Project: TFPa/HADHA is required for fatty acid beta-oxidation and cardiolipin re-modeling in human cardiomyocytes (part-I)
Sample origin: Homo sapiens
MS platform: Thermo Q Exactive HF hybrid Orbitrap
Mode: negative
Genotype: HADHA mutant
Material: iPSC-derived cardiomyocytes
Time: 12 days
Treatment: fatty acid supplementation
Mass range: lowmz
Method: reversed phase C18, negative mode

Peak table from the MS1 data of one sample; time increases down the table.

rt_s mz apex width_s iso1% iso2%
698 615.540 1.4e5 7 - -
698 465.234 1.3e5 3 - -
698 587.508 1.3e5 3 - -
699 211.227 2.1e5 2 - -
699 144.027 1.6e5 3 - -
699 104.953 1.5e5 8 - -
699 129.055 1.4e5 3 - -
699 212.101 1.2e5 11 - -
699 128.034 1.2e5 3 - -
699 391.428 1.3e5 9 - -
699 311.296 1.2e5 4 - -
699 157.970 1.2e5 2 - -
700 266.963 1.2e5 4 - -
700 158.938 2.8e5 7 - -
700 305.023 1.2e5 5 - -
702 212.132 7.3e5 9 - -
702 379.280 4.6e5 62 - -
702 405.304 3.5e5 39 - -
702 469.266 1.9e5 3 - -
702 391.432 1.2e5 5 - -
702 933.729 1.8e5 3 - -
702 212.049 1.2e5 7 - -
703 118.968 2.0e5 15 - -
703 451.310 1.3e5 3 - -
703 244.953 1.2e5 6 - -
703 493.359 2.0e5 12 - -
703 820.643 1.5e5 11 - -
704 212.128 6.5e5 3 - -
705 279.233 1.6e5 4 - -
705 135.035 1.6e5 27 - -
705 211.230 1.5e5 4 - -
706 140.985 1.6e5 4 - -
706 620.464 1.2e5 3 - -
707 220.020 2.4e5 16 - -
708 158.967 1.4e5 3 - -
708 212.097 1.1e5 4 - -
710 212.016 6.2e5 5 - -
710 215.896 1.1e5 4 - -
710 212.019 7.4e5 19 - -
710 349.241 1.3e5 5 - -
711 212.925 1.8e5 3 - -
711 112.984 1.0e6 5 - -
711 212.135 3.6e5 5 - -
712 158.938 2.7e5 4 - -
712 143.990 3.1e5 30 - -
712 211.226 1.7e5 3 - -
713 139.006 8.8e5 17 - -
713 578.418 1.4e5 5 - -
713 358.995 1.3e5 3 - -
713 106.040 2.4e5 13 - -
714 391.433 1.3e5 13 - -
714 891.680 2.2e5 4 - -
714 1073.847 1.8e5 4 - -
714 102.937 1.4e5 8 - -
715 217.934 1.6e5 7 - -
716 212.056 2.2e5 12 - -
716 140.985 1.3e5 7 - -
717 150.001 2.9e5 22 - -
717 215.899 1.4e5 3 - -
717 208.350 1.3e5 6 - -
717 122.035 1.2e5 6 - -
718 615.540 1.3e5 7 - -
718 806.627 1.2e5 8 - -
718 777.593 2.4e5 8 - -
718 204.940 1.8e5 3 - -
719 620.465 1.7e5 5 - -
719 379.198 1.7e5 7 - -
719 1002.810 1.5e5 5 - -
719 941.786 1.3e5 8 - -
719 212.927 1.8e5 6 - -
719 244.953 1.6e5 3 - -
719 146.024 1.2e5 3 - -
720 226.963 2.2e5 33 - -
720 217.934 1.9e5 2 - -
720 159.012 1.8e5 7 - -
720 158.891 1.5e5 4 - -
720 391.427 1.2e5 8 - -
720 819.641 3.9e5 10 59 -
720 1074.850 2.2e5 9 - -
720 892.682 1.9e5 3 - -
720 135.035 1.4e5 16 - -
720 407.192 1.8e5 2 - -
720 805.625 1.4e5 2 - -
721 212.016 5.9e5 3 - -
721 215.896 1.3e5 7 - -
721 208.353 1.3e5 7 - -
722 212.059 4.0e5 68 - -
723 253.217 1.4e5 6 - -
723 212.928 1.2e5 2 - -
723 393.285 1.2e6 25 - -
723 212.018 7.7e5 16 - -
723 420.323 6.7e5 25 - -
723 394.263 6.3e5 34 23 -
723 577.415 3.8e5 15 - -
723 391.259 2.9e5 49 - -
723 417.322 2.8e5 21 - -
723 365.267 2.7e5 20 - -
723 891.680 2.6e5 4 - -
723 705.554 2.5e5 3 54 -
723 359.154 2.5e5 5 - -
